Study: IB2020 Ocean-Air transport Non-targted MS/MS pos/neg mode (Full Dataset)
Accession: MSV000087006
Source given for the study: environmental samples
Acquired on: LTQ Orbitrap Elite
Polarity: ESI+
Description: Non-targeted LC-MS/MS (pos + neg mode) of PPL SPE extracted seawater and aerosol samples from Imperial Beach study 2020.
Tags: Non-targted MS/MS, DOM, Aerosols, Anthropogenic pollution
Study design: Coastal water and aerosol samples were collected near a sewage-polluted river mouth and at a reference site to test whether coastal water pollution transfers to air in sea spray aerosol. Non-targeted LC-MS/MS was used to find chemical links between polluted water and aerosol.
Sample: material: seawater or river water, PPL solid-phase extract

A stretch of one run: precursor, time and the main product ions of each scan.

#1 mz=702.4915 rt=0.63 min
80.947 48
82.944 20
96.921 6
138.906 6
140.903 4
196.864 18
198.861 22
200.858 6
232.828 8
234.825 15
236.823 7
250.839 4
252.836 8
254.822 17
256.820 38
258.817 15
290.787 31
292.784 100
294.781 78
296.778 13
348.746 6
350.742 34
352.739 33
354.737 10
408.702 6
410.697 9

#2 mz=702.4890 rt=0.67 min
80.947 51
82.944 19
96.921 4
138.906 6
140.903 4
196.864 16
198.861 19
200.858 5
232.828 6
234.825 16
236.822 7
252.836 7
254.822 18
256.820 34
258.816 15
290.787 31
292.784 100
294.781 76
296.778 14
348.745 8
350.742 32
352.739 31
354.736 7
408.700 6
410.698 9

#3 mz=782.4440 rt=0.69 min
80.947 40
82.944 11
138.906 5
196.864 29
198.861 30
200.859 7
254.823 59
256.820 100
258.817 37
292.784 7
294.782 4
312.781 15
314.778 34
316.775 20
370.740 7
372.737 31
374.732 25
376.723 5
430.693 11
432.690 13

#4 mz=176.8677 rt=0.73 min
80.947 100
82.944 47
135.081 4
141.973 4
145.028 7
149.012 11
149.060 6
159.081 8
167.022 16

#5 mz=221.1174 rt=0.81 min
69.997 2
99.043 2
105.069 2
137.059 3
145.032 2
147.080 3
147.114 2
149.189 2
151.073 2
159.115 2
161.059 4
161.095 5
161.132 2
165.054 37
175.074 3
175.111 6
179.106 29
189.057 2
193.084 4
193.120 3
203.068 4
203.082 2
203.106 13
203.143 4
204.074 2
208.222 2
221.114 100

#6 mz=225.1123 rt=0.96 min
103.038 6
123.080 21
165.091 6
193.085 83
207.100 20
225.110 100

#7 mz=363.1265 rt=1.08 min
57.059 13
72.944 14
80.947 36
82.944 17
92.045 14
121.901 17
157.037 15
159.198 17
187.057 36
201.073 27
203.051 25
214.027 15
217.066 28
243.118 32
299.016 16
317.109 31
319.127 19
327.093 16
331.097 40
345.107 100

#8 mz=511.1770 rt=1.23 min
85.028 17
95.049 10
97.028 11
131.034 25
131.085 20
137.060 12
139.075 12
143.085 12
153.055 12
165.013 36
165.090 25
181.049 20
189.050 17
191.029 29
195.065 9
199.059 43
207.065 10
213.076 17
215.065 47
217.069 64
225.076 14
231.085 21
233.075 38
235.054 11
243.086 36
245.076 9
251.090 12
257.102 12
261.096 52
269.100 24
287.112 100
295.116 9
313.128 13
373.163 20
475.152 19
493.168 47

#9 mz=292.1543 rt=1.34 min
204.067 1
232.063 1
246.077 1
246.116 1
256.098 1
274.070 1
274.110 1
274.147 1
292.155 100

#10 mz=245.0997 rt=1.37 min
123.091 1
144.065 1
156.071 1
185.074 2
185.093 1
187.057 1
200.127 1
203.081 1
203.102 3
245.097 100

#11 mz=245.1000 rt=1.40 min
123.091 1
156.070 1
185.074 2
187.056 1
199.111 1
200.126 1
203.080 1
203.102 1
217.096 1
227.141 1
245.098 100

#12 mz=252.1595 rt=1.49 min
206.080 1
206.117 1
234.076 3
234.111 18
234.147 1
252.158 100

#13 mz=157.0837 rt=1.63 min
97.028 2
129.070 2
139.038 1
139.075 1
142.078 2
157.083 100

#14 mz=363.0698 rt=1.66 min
142.938 1
243.120 6
283.113 2
301.116 1
303.096 1
317.113 2
319.125 1
327.093 1
335.123 1
345.065 1
345.107 4
345.144 2
346.090 1
363.068 100

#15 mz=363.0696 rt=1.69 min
142.938 1
217.104 1
243.119 6
283.113 2
301.114 1
303.094 1
317.112 1
319.124 1
345.105 2
345.142 1
346.090 1
363.069 100

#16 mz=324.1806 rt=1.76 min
260.090 1
262.107 1
264.087 1
264.126 1
278.099 2
280.125 1
288.085 1
288.181 1
296.112 1
306.062 1
306.098 5
306.142 2
306.173 1
307.093 1
307.124 1
324.181 100

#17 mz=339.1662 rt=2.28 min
154.086 4
163.074 5
168.067 4
184.061 4
226.081 71
249.125 5
250.106 5
259.101 10
265.119 9
267.180 16
275.101 8
275.140 6
276.087 6
276.122 6
277.118 7
277.166 23
278.101 9
279.102 12
279.133 9
289.118 8
293.112 29
293.151 16
294.098 6
294.134 9
295.077 5
295.127 7
295.173 9
303.099 22
303.134 19
304.081 6
304.117 7
307.127 42
321.108 73
321.146 100
322.091 10
322.128 16

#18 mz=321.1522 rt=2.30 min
303.140 73
304.144 6
321.150 100

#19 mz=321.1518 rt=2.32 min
303.140 78
304.144 9
321.150 100

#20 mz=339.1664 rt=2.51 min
152.071 7
205.098 9
222.077 6
226.082 72
232.097 6
236.067 6
250.107 6
261.085 6
265.119 8
267.181 27
275.107 14
275.141 6
276.086 12
276.123 9
277.118 13
277.166 43
278.102 8
279.098 13
279.134 11
289.118 7
292.900 8
293.114 31
293.151 19
294.096 10
294.134 10
295.177 22
303.103 18
303.131 17
304.085 11
304.115 12
307.129 19
311.125 8
321.108 83
321.147 100
322.092 24
322.129 19

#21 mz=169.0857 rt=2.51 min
81.069 12
109.064 85
111.044 10
123.080 43
127.075 9
141.069 5
141.090 8
151.075 12
152.070 4
169.089 100

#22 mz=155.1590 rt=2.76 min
91.054 16
92.060 28
121.097 74
155.158 100

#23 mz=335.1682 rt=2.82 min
289.115 8
303.140 100
307.128 4
317.112 28
317.154 48
318.096 5

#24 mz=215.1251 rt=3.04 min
159.079 1
159.117 1
169.100 1
173.095 1
183.021 1
187.074 2
187.110 2
197.094 1
215.124 100

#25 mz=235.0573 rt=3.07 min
203.117 100
217.134 6
235.054 66

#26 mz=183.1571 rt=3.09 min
165.146 100
183.157 8

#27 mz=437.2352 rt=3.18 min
163.074 1
227.104 1
241.119 1
285.110 1
313.105 2
315.120 1
327.118 3
329.143 2
331.118 2
337.104 1
339.127 1
345.135 2
348.138 1
355.116 3
355.156 1
357.137 2
359.114 2
363.108 1
373.132 5
374.121 1
375.101 2
375.142 2
377.130 3
383.109 2
391.147 5
392.132 1
393.111 2
393.155 2
401.126 4
401.167 1
405.119 1
405.166 1
419.093 2
419.136 12
419.178 4
437.237 100

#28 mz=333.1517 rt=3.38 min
316.190 1
333.151 100

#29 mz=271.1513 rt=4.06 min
271.151 100

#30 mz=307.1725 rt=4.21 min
185.136 100
186.139 8
307.172 73

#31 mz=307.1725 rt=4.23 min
185.136 100
186.139 8
307.172 84

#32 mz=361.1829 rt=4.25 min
199.110 1
220.168 1
227.105 1
229.121 1
241.121 1
253.120 1
255.100 1
255.137 1
269.114 1
269.153 1
273.111 1
279.206 1
283.132 1
287.124 1
289.159 1
297.110 1
297.147 1
299.128 1
301.109 1
301.141 1
303.177 2
315.123 2
315.159 1
316.151 1
317.140 1
325.106 1
325.143 1
329.109 1
329.148 1
333.137 1
343.119 4
343.156 2
344.149 1
361.180 100

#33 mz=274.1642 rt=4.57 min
214.087 20
215.128 16
228.101 44
228.141 26
229.106 21
232.095 100
232.136 16
234.041 14
242.081 18
246.076 17
246.111 80
246.151 17
256.060 21
256.094 63
256.135 54
256.173 16
257.138 20
259.111 14

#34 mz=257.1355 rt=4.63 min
128.081 1
183.116 1
197.097 1
197.116 1
197.132 1
211.111 1
211.147 1
215.105 1
229.122 1
239.105 1
257.134 100

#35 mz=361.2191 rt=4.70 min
360.206 11
360.253 2
361.136 4
361.175 4
361.218 100

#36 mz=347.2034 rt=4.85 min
329.192 47
330.197 5
347.203 100

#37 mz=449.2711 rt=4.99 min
448.256 12
449.176 3
449.270 100

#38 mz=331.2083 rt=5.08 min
285.147 1
331.207 100

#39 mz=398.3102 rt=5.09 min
59.049 8
68.049 8
68.917 7
103.075 17
116.881 8
135.954 8
160.198 9
179.812 8
352.157 9
380.147 15
381.062 8
398.307 100

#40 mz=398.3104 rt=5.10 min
354.169 5
380.298 8
398.306 100
